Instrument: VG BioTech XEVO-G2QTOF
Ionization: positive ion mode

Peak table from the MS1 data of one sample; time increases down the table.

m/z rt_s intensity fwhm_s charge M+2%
301.627 294 2.4e2 5 - -
171.995 294 2.2e2 4 - -
582.213 294 1.4e2 5 - -
195.140 294 1.3e2 5 - -
677.388 294 1.3e2 4 - -
529.212 294 1.2e2 14 - -
512.204 295 2.5e2 3 - -
137.094 295 2.0e2 5 - -
465.237 295 1.8e2 4 - -
579.158 295 1.5e2 7 - -
689.262 295 1.3e2 4 - -
493.193 296 2.4e2 3 - -
130.006 296 1.9e2 4 - -
549.127 296 4.3e2 3 - -
545.203 296 3.7e2 7 - -
495.211 296 1.7e2 2 - -
659.373 296 1.5e2 3 - -
495.162 296 3.6e2 2 - -
133.101 296 3.3e2 6 - -
611.173 296 2.4e2 2 - -
549.112 296 2.3e2 4 - -
609.144 296 2.1e2 6 - -
579.184 296 1.5e2 3 - -
581.208 297 3.8e2 2 - -
449.118 297 2.7e2 3 - -
509.186 297 2.6e2 3 - -
630.277 297 2.5e2 8 1 -
513.213 297 2.3e2 5 - -
555.189 297 2.2e2 3 - -
163.038 297 3.9e2 13 - -
139.990 297 1.9e2 5 - -
629.177 297 1.7e2 3 - -
840.334 297 1.3e2 3 - -
130.965 298 2.7e2 5 - -
836.296 298 2.7e2 3 - -
128.950 298 2.6e2 9 - -
154.990 298 1.7e2 3 - -
839.347 298 1.7e2 6 - -
147.932 298 1.5e2 8 - -
184.986 298 1.4e2 7 - -
649.197 299 3.6e2 3 - -
355.103 299 1.8e2 7 - -
128.952 300 2.4e2 6 - -
628.178 300 1.6e2 5 - -
565.166 300 2.2e2 7 - -
499.224 300 1.2e2 8 - -
175.146 302 1.8e2 20 - -
720.114 302 1.6e2 14 - -
188.958 302 1.6e2 6 - -
659.378 304 4.4e2 8 - -
763.125 304 4.2e2 8 - -
563.205 304 2.1e2 7 - -
393.314 304 1.6e2 6 - -
765.134 304 1.5e2 21 - -
211.130 304 1.3e2 17 - -
1053.348 304 1.3e2 12 - -
765.120 305 3.3e2 13 - -
719.099 305 2.5e2 12 - -
809.092 305 2.4e2 7 - -
155.107 305 2.3e2 10 - -
439.177 305 1.8e2 12 - -
109.101 305 1.4e2 8 - -
1256.381 306 4.4e2 7 - -
1231.284 306 2.8e2 8 - -
515.219 306 2.6e2 7 - -
604.258 306 2.1e2 5 - -
521.198 306 2.1e2 10 - -
485.251 308 2.4e2 7 - -
494.180 308 1.7e2 9 - -
763.147 310 2.1e2 14 - -
591.131 310 1.8e2 11 - -
507.165 312 1.7e2 8 - -
473.166 313 4.7e2 4 - -
1020.363 314 3.1e2 9 - -
543.186 314 2.8e2 5 - -
644.189 314 1.8e2 16 - -
112.020 314 1.3e2 17 - -
627.185 315 4.7e2 6 - -
475.171 318 3.1e2 8 - -
749.121 318 2.9e2 5 - -
1270.240 318 1.5e2 6 - -
1120.336 319 2.0e2 10 - -
647.115 319 1.5e2 7 - -
1021.376 320 3.4e2 7 - -
431.221 320 3.4e2 5 - -
155.109 320 3.3e2 13 - -
610.711 320 3.2e2 5 - -
125.060 320 3.2e2 5 - -
632.281 320 3.1e2 13 - -
355.103 320 2.0e2 15 - -
584.227 320 1.9e2 8 - -
745.131 320 1.8e2 11 - -
535.193 321 3.6e2 8 - -
517.192 321 2.1e2 14 - -
195.138 321 2.0e2 12 - -
514.214 321 1.6e2 12 - -
581.199 323 3.7e2 10 - -
495.197 323 3.7e2 14 - -
485.201 323 1.6e2 6 - -
112.016 323 1.5e2 14 - -
